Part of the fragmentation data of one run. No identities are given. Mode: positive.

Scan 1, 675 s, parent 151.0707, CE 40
(134.063, 88%)
(133.060, 8%)
(104.081, 6%)
(104.062, 7%)
(88.058, 19%)
(87.055, 100%)
(86.052, 30%)
(59.060, 4%)
(58.057, 10%)

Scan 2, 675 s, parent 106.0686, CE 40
(89.042, 11%)
(88.058, 100%)
(71.016, 5%)
(59.060, 57%)

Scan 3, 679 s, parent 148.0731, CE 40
(133.060, 20%)
(132.057, 37%)
(104.062, 13%)
(103.058, 26%)
(87.036, 5%)
(86.052, 75%)
(85.048, 100%)
(57.054, 9%)

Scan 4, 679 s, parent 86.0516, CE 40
(86.052, 79%)
(71.074, 100%)
(58.057, 35%)
(57.054, 5%)
(56.050, 10%)

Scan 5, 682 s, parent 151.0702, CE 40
(151.070, 9%)
(134.063, 7%)
(133.060, 27%)
(104.062, 25%)
(87.055, 8%)
(86.052, 100%)
(58.057, 12%)

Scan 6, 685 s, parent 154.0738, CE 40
(154.074, 10%)
(136.063, 29%)
(107.066, 29%)
(89.055, 100%)
(60.057, 12%)

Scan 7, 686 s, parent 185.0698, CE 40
(126.003, 27%)
(125.000, 40%)
(98.985, 54%)
(87.100, 100%)
(86.097, 4%)
(72.077, 22%)
(71.073, 4%)
(61.085, 20%)
(60.081, 8%)

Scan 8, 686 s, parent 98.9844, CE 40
(98.984, 100%)
(68.794, 84%)
(55.555, 67%)
(55.153, 73%)

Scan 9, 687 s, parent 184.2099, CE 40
(157.078, 100%)
(133.844, 79%)
(111.107, 65%)
(111.098, 67%)

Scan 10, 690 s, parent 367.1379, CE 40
(353.451, 13%)
(303.540, 19%)
(216.352, 100%)
(102.789, 9%)
(67.207, 10%)
(65.129, 11%)
(63.609, 8%)
(62.526, 10%)
(56.549, 9%)
(50.156, 9%)

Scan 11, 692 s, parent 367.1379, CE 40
(284.612, 10%)
(284.405, 13%)
(256.103, 12%)
(216.349, 100%)
(199.114, 10%)
(181.239, 9%)
(128.238, 10%)
(126.247, 10%)
(124.591, 11%)
(75.778, 10%)
(62.657, 9%)
(56.548, 11%)
(54.047, 10%)

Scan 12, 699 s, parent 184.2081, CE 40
(118.272, 100%)
(108.598, 89%)
(68.782, 88%)
(51.292, 90%)
(50.571, 74%)

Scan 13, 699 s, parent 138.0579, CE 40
(138.057, 5%)
(120.048, 8%)
(91.050, 61%)
(76.031, 100%)

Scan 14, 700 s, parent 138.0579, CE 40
(133.338, 83%)
(100.530, 100%)
(70.330, 94%)
(67.419, 94%)
(56.549, 97%)
(51.595, 84%)
(51.014, 72%)
(50.798, 74%)
(50.445, 81%)

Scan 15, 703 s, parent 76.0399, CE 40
(76.040, 100%)
(62.657, 15%)
(55.324, 12%)
(54.769, 14%)

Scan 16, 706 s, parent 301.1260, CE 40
(281.811, 13%)
(198.852, 11%)
(184.073, 100%)
(125.000, 16%)
(98.985, 14%)
(86.097, 12%)
(71.073, 17%)

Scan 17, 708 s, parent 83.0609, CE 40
(83.061, 100%)
(63.200, 27%)
(63.047, 27%)
(59.661, 29%)

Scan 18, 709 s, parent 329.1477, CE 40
(329.148, 9%)
(216.858, 36%)
(212.095, 100%)
(186.937, 6%)
(157.075, 8%)
(67.997, 5%)
(58.066, 5%)

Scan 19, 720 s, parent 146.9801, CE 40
(143.672, 22%)
(133.839, 26%)
(123.964, 100%)
(114.562, 26%)
(98.766, 25%)
(81.597, 19%)
(78.266, 24%)
(64.928, 69%)
(62.657, 24%)

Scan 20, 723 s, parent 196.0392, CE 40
(150.034, 100%)
(100.531, 51%)
(97.915, 31%)
(97.198, 33%)
(56.548, 34%)
(50.038, 33%)

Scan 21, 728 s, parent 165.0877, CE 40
(165.088, 34%)
(118.079, 100%)
(102.071, 8%)
(100.056, 10%)
(89.068, 21%)
(88.060, 6%)
(60.057, 5%)

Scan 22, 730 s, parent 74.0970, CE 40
(74.097, 100%)
(60.427, 2%)
(56.050, 3%)

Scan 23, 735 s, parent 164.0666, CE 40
(151.666, 94%)
(133.844, 99%)
(88.358, 100%)
(52.094, 93%)

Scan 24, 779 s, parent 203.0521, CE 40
(203.053, 100%)
(129.138, 72%)
(112.112, 41%)
(99.932, 9%)
(84.081, 22%)

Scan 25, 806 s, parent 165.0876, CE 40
(165.088, 31%)
(118.079, 100%)
(102.071, 9%)
(100.056, 12%)
(98.913, 5%)
(89.068, 22%)
(63.908, 4%)

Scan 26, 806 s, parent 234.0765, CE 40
(234.078, 100%)
(219.859, 34%)
(219.834, 43%)
(157.076, 21%)
(144.993, 87%)
(133.843, 19%)
(112.074, 20%)
(56.927, 17%)

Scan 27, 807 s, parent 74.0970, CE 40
(74.097, 100%)
(54.123, 2%)

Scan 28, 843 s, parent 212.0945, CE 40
(159.792, 87%)
(115.409, 100%)
(69.865, 83%)
(57.003, 87%)
(55.345, 73%)
(53.852, 80%)

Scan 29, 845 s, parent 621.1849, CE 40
(621.186, 100%)
(489.128, 12%)
(487.129, 13%)
(465.928, 7%)
(456.432, 7%)
(355.078, 15%)
(279.249, 7%)
(236.060, 12%)
(235.019, 15%)
(234.052, 17%)
(211.020, 9%)
(186.939, 7%)
(177.032, 18%)
(119.094, 7%)
(85.040, 11%)

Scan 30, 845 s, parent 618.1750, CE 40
(618.178, 100%)
(594.735, 10%)
(574.070, 9%)
(509.945, 9%)
(489.131, 13%)
(484.114, 10%)
(360.048, 8%)
(283.907, 9%)
(270.215, 10%)
(236.061, 22%)
(231.043, 13%)
(217.206, 30%)
(217.180, 32%)
(177.033, 20%)
(133.846, 10%)
(85.040, 15%)
(76.022, 10%)
(74.007, 9%)
(65.003, 8%)

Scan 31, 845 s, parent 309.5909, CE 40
(279.259, 56%)
(267.797, 52%)
(161.959, 54%)
(130.050, 68%)
(88.058, 100%)
(87.101, 43%)
(84.045, 56%)

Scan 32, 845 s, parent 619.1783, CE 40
(619.178, 100%)
(489.129, 8%)
(485.114, 11%)
(355.074, 15%)
(278.009, 6%)
(236.061, 10%)
(235.020, 12%)
(234.054, 12%)
(232.046, 8%)
(221.766, 7%)
(211.022, 6%)
(186.942, 5%)
(177.033, 20%)
(156.911, 6%)
(130.050, 6%)
(85.040, 19%)
(84.045, 6%)
(83.889, 5%)
(76.022, 9%)
(53.994, 5%)

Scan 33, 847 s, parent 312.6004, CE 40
(303.544, 13%)
(214.731, 17%)
(214.705, 100%)
(157.082, 7%)
(115.355, 6%)
(93.924, 6%)
(80.288, 8%)
(78.478, 7%)
(69.813, 8%)
(62.657, 7%)
(61.399, 6%)
(52.011, 6%)
(51.291, 7%)
(50.610, 6%)

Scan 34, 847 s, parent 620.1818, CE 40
(620.179, 38%)
(517.230, 15%)
(391.016, 11%)
(380.952, 12%)
(331.151, 11%)
(278.017, 12%)
(217.163, 100%)
(133.848, 15%)
(108.032, 11%)
(96.114, 13%)

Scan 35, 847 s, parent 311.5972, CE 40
(236.059, 23%)
(235.020, 18%)
(217.168, 41%)
(217.141, 70%)
(177.033, 29%)
(135.066, 70%)
(134.064, 28%)
(133.060, 44%)
(88.058, 100%)
(87.055, 40%)
(86.052, 41%)
(76.040, 54%)
(76.022, 19%)

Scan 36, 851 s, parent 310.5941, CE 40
(279.243, 54%)
(186.932, 70%)
(154.018, 37%)
(88.058, 100%)

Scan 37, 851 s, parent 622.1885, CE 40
(622.187, 100%)
(579.649, 15%)
(236.060, 25%)
(115.059, 14%)

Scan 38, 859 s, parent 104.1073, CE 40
(104.107, 100%)
(100.688, 2%)
(78.462, 2%)
(78.298, 2%)
(76.416, 3%)
(74.173, 2%)
(67.496, 2%)
(60.081, 39%)
(58.066, 5%)
(51.290, 3%)
(50.510, 2%)

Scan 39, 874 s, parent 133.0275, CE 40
(124.651, 100%)
(74.866, 98%)

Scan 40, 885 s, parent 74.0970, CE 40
(74.097, 100%)
(61.891, 2%)
(56.529, 2%)

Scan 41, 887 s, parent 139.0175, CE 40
(133.841, 96%)
(121.039, 100%)
(78.987, 85%)

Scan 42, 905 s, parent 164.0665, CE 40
(157.090, 71%)
(115.410, 90%)
(100.531, 100%)
(88.432, 68%)
(78.224, 68%)
(55.884, 61%)
(51.293, 82%)

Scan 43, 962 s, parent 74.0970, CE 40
(74.097, 100%)
(51.293, 3%)

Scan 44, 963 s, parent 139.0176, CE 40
(121.040, 92%)
(117.898, 65%)
(101.996, 79%)
(64.094, 67%)
(56.965, 100%)

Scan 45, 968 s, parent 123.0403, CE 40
(118.035, 78%)
(100.025, 100%)
(98.926, 9%)
(65.067, 7%)

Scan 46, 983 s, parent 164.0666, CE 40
(114.858, 32%)
(59.890, 30%)
(58.066, 100%)

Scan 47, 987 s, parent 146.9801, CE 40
(141.094, 28%)
(123.964, 100%)
(89.555, 25%)
(64.928, 74%)
(61.589, 25%)
(61.269, 29%)
(52.847, 23%)
(52.223, 27%)

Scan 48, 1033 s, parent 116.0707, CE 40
(116.070, 13%)
(70.066, 100%)

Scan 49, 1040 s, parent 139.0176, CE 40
(121.040, 100%)
(109.101, 58%)
(93.045, 64%)
(56.966, 92%)
(55.944, 62%)

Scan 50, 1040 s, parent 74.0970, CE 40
(74.097, 100%)
(50.765, 2%)

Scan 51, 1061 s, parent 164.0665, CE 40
(122.443, 90%)
(115.405, 99%)
(100.532, 100%)
(71.245, 87%)
(53.563, 94%)
(50.300, 83%)

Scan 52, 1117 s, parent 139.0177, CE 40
(133.844, 83%)
(113.378, 67%)
(113.367, 79%)
(88.357, 100%)
(56.965, 94%)
(56.382, 71%)
(51.190, 60%)

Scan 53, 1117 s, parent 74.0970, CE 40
(74.097, 100%)
(69.814, 3%)
(60.076, 2%)
(56.550, 2%)

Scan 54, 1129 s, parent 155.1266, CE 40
(137.103, 34%)
(133.844, 15%)
(105.141, 9%)
(90.095, 100%)
(60.058, 10%)

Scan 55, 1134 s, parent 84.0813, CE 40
(84.081, 100%)
(69.060, 5%)
(56.050, 30%)
(51.577, 5%)

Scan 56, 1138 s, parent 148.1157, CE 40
(131.089, 34%)
(102.858, 13%)
(85.085, 100%)
(84.081, 29%)

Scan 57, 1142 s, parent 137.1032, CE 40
(137.103, 18%)
(115.403, 10%)
(90.095, 100%)
(69.814, 12%)
(55.801, 10%)

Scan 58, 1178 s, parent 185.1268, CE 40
(185.127, 100%)
(122.084, 59%)
(75.076, 86%)
(64.051, 79%)

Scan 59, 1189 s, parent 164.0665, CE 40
(97.605, 93%)
(92.000, 100%)
(75.213, 83%)
(57.351, 99%)

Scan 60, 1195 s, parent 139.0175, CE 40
(121.756, 50%)
(100.533, 46%)
(99.640, 46%)
(98.340, 51%)
(56.965, 100%)
(52.383, 45%)

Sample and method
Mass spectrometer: Thermo Q Exactive Orbitrap
This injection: material: DMEM with 10% fetal bovine serum; run type: medium control; group: VEH; chromatography: HILIC; SeQuant ZIC-pHILIC 5um polymer, 150x2.1mm
Dataset: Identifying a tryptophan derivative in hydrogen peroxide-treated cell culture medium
